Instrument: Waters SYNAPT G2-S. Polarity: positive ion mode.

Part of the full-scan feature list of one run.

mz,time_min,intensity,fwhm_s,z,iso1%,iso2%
201.927,13.83,2.4e2,47,-,-,-
257.881,13.83,2.3e2,43,-,-,-
315.843,13.83,2.3e2,33,-,-,-
242.381,13.83,1.9e2,31,-,-,-
267.878,13.83,1.7e2,36,-,-,-
262.858,13.91,1.9e3,39,-,-,-
411.756,13.91,1.3e3,47,1,25,-
275.890,13.91,1.3e3,35,-,-,-
197.909,13.91,1.0e3,43,-,-,-
276.885,13.91,7.5e2,31,-,-,-
218.867,13.91,6.2e2,63,-,-,-
177.902,13.91,6.0e2,55,-,-,-
155.960,13.91,4.3e2,28,-,-,-
192.924,13.91,4.2e2,23,-,-,-
260.864,13.91,3.8e2,35,-,-,-
246.863,13.91,3.4e2,51,-,-,-
175.898,13.91,2.6e2,31,-,-,-
205.415,13.91,2.5e2,31,-,-,-
115.940,13.91,2.5e2,55,-,-,-
342.186,13.91,1.9e2,47,-,-,-
189.936,13.91,1.8e2,28,-,-,-
234.863,13.96,1.1e3,32,-,-,-
172.863,13.96,6.8e2,52,-,-,-
131.963,13.96,5.6e2,36,-,-,-
453.784,13.96,5.6e2,28,-,-,-
309.858,13.96,5.6e2,28,-,-,-
228.888,13.96,5.0e2,16,-,-,-
308.864,13.96,4.9e2,28,-,-,-
226.394,13.96,4.8e2,28,-,-,-
335.861,13.96,4.0e2,21,-,-,-
251.908,13.96,3.9e2,59,-,-,-
210.410,13.96,3.2e2,47,-,-,-
328.879,13.96,2.6e2,28,-,-,-
227.938,13.96,2.5e2,49,-,-,-
223.959,13.96,2.4e2,59,-,-,-
383.213,13.96,2.3e2,44,-,-,-
246.893,14.04,7.6e2,23,-,-,-
235.869,14.04,3.8e2,36,-,-,-
263.874,14.04,3.4e2,36,-,-,-
156.967,14.04,3.3e2,44,-,-,-
116.929,14.04,2.8e2,28,-,-,-
192.915,14.04,2.2e2,39,-,-,-
198.399,14.04,2.2e2,21,-,-,-
140.996,14.04,1.6e2,31,-,-,-
210.940,14.10,6.3e2,52,-,-,-
240.392,14.10,5.4e2,35,-,-,-
242.888,14.10,3.2e2,39,-,-,-
170.929,14.10,2.9e2,40,-,-,-
323.835,14.10,2.6e2,28,-,-,-
157.963,14.10,2.6e2,24,-,-,-
174.877,14.10,2.1e2,36,-,-,-
267.372,14.10,1.6e2,31,-,-,-
359.839,14.10,1.5e2,40,-,-,-
114.956,14.10,1.3e2,15,-,-,-
270.909,14.18,1.3e3,39,-,-,-
280.866,14.18,3.4e2,43,-,-,-
310.938,14.18,3.3e2,51,-,-,-
369.831,14.18,2.5e2,52,-,-,-
271.908,14.18,2.4e2,36,-,-,-
261.897,14.18,2.0e2,32,-,-,-
305.864,14.18,1.8e2,49,-,-,-
348.887,14.23,5.2e2,55,-,-,-
153.919,14.23,4.1e2,20,-,-,-
234.944,14.23,3.3e2,40,-,-,-
207.945,14.23,2.6e2,36,-,-,-
221.165,14.23,2.1e2,36,-,-,-
161.097,14.23,2.1e2,24,-,-,-
288.919,14.29,4.3e2,28,-,-,-
243.897,14.29,4.0e2,60,-,-,-
399.803,14.29,3.4e2,40,-,-,-
347.852,14.29,2.2e2,39,-,-,-
193.946,14.37,3.8e2,44,-,-,-
350.890,14.37,1.6e2,24,-,-,-
193.937,14.43,2.1e2,28,-,-,-
409.764,14.43,1.7e2,31,-,-,-
325.867,14.50,2.9e2,28,-,-,-
